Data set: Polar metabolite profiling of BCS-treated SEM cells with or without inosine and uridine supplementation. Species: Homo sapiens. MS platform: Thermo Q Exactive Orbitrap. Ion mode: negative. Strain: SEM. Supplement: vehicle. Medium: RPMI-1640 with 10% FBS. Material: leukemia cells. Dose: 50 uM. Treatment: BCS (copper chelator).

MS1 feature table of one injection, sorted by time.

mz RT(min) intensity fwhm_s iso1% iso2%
143.036 0.72 2.5e4 65 - -
242.961 0.72 1.7e4 18 - -
130.016 0.74 2.6e4 26 - -
136.053 0.74 2.1e4 7 - -
402.887 0.74 1.9e4 10 - -
130.052 0.74 1.7e4 10 - -
94.984 0.76 2.7e4 19 - -
100.947 0.76 2.0e4 11 - -
260.929 0.76 1.8e4 8 - -
99.045 0.76 1.7e4 14 - -
111.047 0.78 2.0e4 11 - -
371.974 0.78 2.0e4 10 - -
198.987 0.78 1.7e4 17 - -
129.021 0.80 4.4e5 5 - -
368.966 0.80 2.4e4 87 - -
353.200 0.80 2.2e4 25 - -
164.985 0.80 2.0e4 12 - -
197.978 0.80 1.8e4 18 - -
224.166 0.80 1.7e4 13 - -
128.037 0.82 4.3e5 11 - -
126.987 0.82 2.5e4 79 - -
92.025 0.82 2.4e4 34 - -
155.019 0.82 1.9e4 22 - -
394.986 0.84 2.9e4 16 - -
190.017 0.84 2.8e4 73 - -
76.988 0.84 2.2e4 43 - -
190.037 0.84 2.1e4 28 - -
201.078 0.84 2.1e4 10 - -
120.047 0.84 1.7e4 12 - -
394.992 0.86 3.1e4 17 - -
806.595 0.86 2.6e4 36 - -
337.311 0.86 2.3e4 32 - -
169.015 0.86 2.1e4 18 - -
245.039 0.86 1.8e4 19 - -
141.093 0.88 2.3e4 8 - -
277.181 0.88 2.0e4 16 - -
257.212 0.90 2.7e4 82 - -
380.863 0.90 2.6e4 19 - -
212.166 0.90 2.4e4 36 - -
295.137 0.92 3.0e4 62 - -
79.957 0.92 2.2e4 24 - -
227.130 0.92 2.0e4 28 - -
197.098 0.92 2.0e4 17 - -
95.986 0.92 1.9e4 20 - -
129.021 0.94 4.5e5 19 - -
165.998 0.94 2.2e4 11 - -
282.252 0.94 2.1e4 46 - -
141.022 0.96 3.8e4 38 - -
179.996 0.96 2.6e4 28 - -
170.083 0.96 2.3e4 19 - -
273.976 0.96 2.2e4 18 - -
196.026 0.96 1.8e4 24 - -
206.047 0.96 1.8e4 11 - -
192.024 0.96 1.7e4 13 - -
163.063 0.98 2.7e4 42 - -
118.043 0.98 1.8e4 12 - -
488.962 0.98 1.7e4 13 - -
139.011 1.00 2.4e4 19 - -
97.041 1.00 2.1e4 24 - -
460.330 1.00 1.9e4 17 - -
295.885 1.02 2.0e4 18 - -
111.047 1.02 1.9e4 19 - -
128.037 1.04 4.1e5 13 - -
237.077 1.04 2.5e4 54 - -
299.186 1.04 1.8e4 6 - -
215.129 1.06 2.4e4 8 - -
144.977 1.06 2.2e4 20 - -
260.918 1.06 2.1e4 24 - -
249.150 1.08 2.9e4 50 - -
183.104 1.08 2.7e4 48 - -
167.059 1.08 2.6e4 23 - -
191.109 1.08 1.9e4 19 - -
224.166 1.08 1.8e4 11 - -
333.019 1.08 1.7e4 6 - -
529.462 1.10 7.4e4 104 - -
136.053 1.10 2.4e4 19 - -
211.146 1.10 2.1e4 12 - -
142.016 1.10 1.7e4 7 - -
128.037 1.12 4.4e5 7 - -
124.005 1.12 4.2e4 37 - -
165.032 1.12 2.5e4 24 - -
77.970 1.12 2.3e4 14 - -
227.093 1.12 2.0e4 48 - -
197.978 1.12 1.7e4 16 - -
151.053 1.14 2.7e4 49 - -
200.003 1.14 2.7e4 77 - -
169.989 1.14 2.0e4 42 - -
238.109 1.14 1.9e4 28 - -
210.932 1.14 1.8e4 19 - -
141.022 1.16 3.6e4 6 - -
309.101 1.16 2.2e4 19 - -
517.211 1.16 2.1e4 14 - -
117.930 1.16 2.1e4 14 - -
302.928 1.16 1.8e4 20 - -
73.017 1.18 2.0e4 14 - -
242.962 1.18 1.9e4 10 - -
438.966 1.20 2.5e4 19 - -
208.986 1.20 2.3e4 41 - -
129.021 1.22 4.3e5 10 - -
94.984 1.22 2.8e4 24 - -
120.058 1.22 2.7e4 61 - -
134.037 1.22 1.9e4 40 - -
396.971 1.24 8.8e4 17 - -
164.985 1.24 2.1e4 30 - -
179.011 1.24 2.1e4 24 - -
165.998 1.24 1.8e4 11 - -
224.166 1.26 2.4e4 12 - -
199.992 1.28 2.2e4 41 - -
311.296 1.28 2.1e4 31 - -
251.096 1.28 2.0e4 8 - -
128.037 1.30 3.9e5 13 - -
106.042 1.30 1.5e5 5 - -
283.192 1.30 3.4e4 54 - -
145.088 1.30 2.5e4 58 - -
164.000 1.30 2.4e4 30 - -
299.913 1.30 2.1e4 35 - -
111.058 1.30 2.0e4 20 - -
211.135 1.30 1.9e4 36 - -
238.128 1.30 1.9e4 8 - -
119.036 1.30 1.8e4 24 - -
78.967 1.30 1.8e4 11 - -
292.891 1.32 2.1e4 7 - -
139.977 1.32 2.0e4 13 - -
166.055 1.34 3.1e5 78 - -
279.233 1.34 2.9e4 55 - -
155.073 1.34 2.8e4 70 - -
169.088 1.34 2.5e4 32 - -
130.052 1.34 2.4e4 29 - -
139.011 1.34 2.3e4 6 - -
337.311 1.34 2.3e4 11 - -
161.047 1.34 2.2e4 12 - -
371.974 1.34 2.0e4 8 - -
129.021 1.36 4.8e5 10 - -
245.039 1.36 2.9e4 20 - -
94.984 1.36 2.7e4 5 - -
211.208 1.36 2.2e4 6 - -
177.042 1.36 2.0e4 24 - -
105.990 1.36 2.0e4 8 - -
194.988 1.38 3.0e4 58 - -
201.078 1.38 2.6e4 36 - -
199.062 1.38 1.9e4 7 - -
349.206 1.40 2.8e4 90 - -
135.021 1.40 2.5e4 38 - -
101.036 1.40 2.0e4 13 - -
179.011 1.42 1.8e4 5 - -
213.114 1.44 2.3e4 22 - -
353.200 1.44 2.2e4 17 - -
103.041 1.44 2.2e4 28 - -
260.929 1.44 1.7e4 12 - -
309.916 1.44 1.7e4 17 - -
197.959 1.46 3.1e4 90 - -
728.563 1.46 1.8e4 7 - -
186.115 1.48 4.1e4 66 - -
199.008 1.48 2.7e4 64 - -
440.872 1.48 2.0e4 13 - -
299.202 1.48 1.9e4 24 - -
130.052 1.48 1.7e4 7 - -
184.962 1.50 2.7e4 48 - -
380.863 1.50 2.1e4 13 - -
95.986 1.50 1.7e4 12 - -
394.992 1.52 4.2e4 35 - -
141.022 1.52 4.2e4 25 - -
279.163 1.52 2.8e4 24 - -
239.060 1.52 2.3e4 55 - -
302.928 1.52 2.1e4 16 - -
97.041 1.52 1.7e4 14 - -
430.973 1.54 2.0e4 12 - -
128.037 1.56 4.0e5 27 - -
165.032 1.56 2.2e4 16 - -
309.101 1.56 2.0e4 7 - -
260.918 1.56 1.9e4 11 - -
154.052 1.56 1.8e4 10 - -
394.938 1.58 3.6e4 37 - -
211.098 1.58 3.0e4 38 - -
143.036 1.58 2.5e4 13 - -
167.059 1.58 2.0e4 10 - -
242.221 1.58 1.8e4 7 - -
328.184 1.62 2.1e4 23 - -
245.039 1.62 1.7e4 5 - -
394.986 1.64 3.5e4 16 - -
380.906 1.64 3.1e4 85 - -
311.150 1.64 2.2e4 18 - -
153.008 1.64 1.9e4 7 - -
106.042 1.66 1.8e5 7 - -
148.053 1.66 4.1e4 12 - -
151.041 1.66 3.5e4 55 - -
136.053 1.66 3.3e4 12 - -
95.025 1.66 3.1e4 98 - -
92.026 1.66 2.7e4 10 - -
266.151 1.66 2.5e4 37 - -
120.058 1.68 3.5e4 14 - -
126.987 1.68 2.7e4 13 - -
134.037 1.68 2.7e4 22 - -
77.970 1.68 2.1e4 8 - -
259.977 1.70 1.0e5 50 - -
396.971 1.70 9.9e4 12 - -
790.941 1.70 7.9e4 18 - -
338.972 1.70 4.1e4 8 - -
163.063 1.72 2.8e4 32 - -
722.163 1.74 5.8e4 8 - -
